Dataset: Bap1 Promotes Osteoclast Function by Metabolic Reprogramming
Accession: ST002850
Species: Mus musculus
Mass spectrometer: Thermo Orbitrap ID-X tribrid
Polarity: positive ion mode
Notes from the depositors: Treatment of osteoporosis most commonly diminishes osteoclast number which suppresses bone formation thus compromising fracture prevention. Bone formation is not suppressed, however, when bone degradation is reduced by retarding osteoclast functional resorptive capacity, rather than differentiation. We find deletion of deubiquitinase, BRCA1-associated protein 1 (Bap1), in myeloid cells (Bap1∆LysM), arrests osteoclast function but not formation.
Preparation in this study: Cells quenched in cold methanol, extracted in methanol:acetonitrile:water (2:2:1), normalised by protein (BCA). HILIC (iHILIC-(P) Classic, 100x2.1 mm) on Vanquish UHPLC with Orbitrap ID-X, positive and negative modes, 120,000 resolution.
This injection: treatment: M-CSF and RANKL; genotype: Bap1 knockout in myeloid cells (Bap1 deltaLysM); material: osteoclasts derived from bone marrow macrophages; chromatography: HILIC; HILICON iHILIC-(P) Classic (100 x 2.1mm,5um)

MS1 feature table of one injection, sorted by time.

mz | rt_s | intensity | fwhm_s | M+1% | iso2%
195.138 | 496 | 5.5e3 | 31 | - | -
78.865 | 496 | 4.7e3 | 8 | - | -
114.068 | 496 | 4.1e3 | 19 | - | -
85.040 | 496 | 3.9e3 | 19 | - | -
621.319 | 498 | 1.5e5 | 11 | - | -
710.507 | 498 | 1.4e5 | 11 | - | -
621.194 | 498 | 1.1e5 | 11 | 53 | -
621.444 | 498 | 1.1e5 | 11 | - | -
827.755 | 498 | 9.7e4 | 13 | 73 | -
993.505 | 498 | 5.2e4 | 9 | 16 | -
993.705 | 498 | 5.2e4 | 11 | - | -
194.085 | 498 | 3.9e4 | 39 | - | -
993.304 | 498 | 3.8e4 | 15 | 22 | -
993.906 | 498 | 3.2e4 | 11 | - | -
621.945 | 498 | 2.2e4 | 15 | - | -
994.106 | 498 | 2.2e4 | 9 | - | -
993.105 | 498 | 1.8e4 | 8 | - | -
641.155 | 498 | 1.6e4 | 9 | 59 | -
383.218 | 498 | 1.3e4 | 20 | - | -
338.342 | 498 | 9.5e3 | 24 | - | -
162.112 | 498 | 7.8e3 | 34 | - | -
78.881 | 498 | 7.4e3 | 9 | - | -
78.898 | 498 | 6.9e3 | 9 | - | -
78.882 | 498 | 6.7e3 | 9 | - | -
412.962 | 498 | 6.3e3 | 9 | - | -
619.198 | 498 | 6.1e3 | 15 | - | -
141.102 | 498 | 5.4e3 | 212 | - | -
125.038 | 498 | 4.3e3 | 8 | - | -
87.055 | 498 | 4.2e3 | 35 | - | -
336.202 | 498 | 3.8e3 | 13 | - | -
621.570 | 500 | 1.0e5 | 9 | - | -
256.030 | 500 | 6.0e4 | 9 | - | -
621.068 | 500 | 4.9e4 | 9 | - | -
274.041 | 500 | 2.7e4 | 9 | - | -
390.968 | 500 | 1.6e4 | 11 | - | -
215.016 | 500 | 1.2e4 | 8 | - | -
679.067 | 500 | 1.1e4 | 8 | - | -
236.998 | 500 | 9.1e3 | 9 | - | -
818.410 | 500 | 9.1e3 | 8 | - | -
141.051 | 500 | 7.9e3 | 13 | - | -
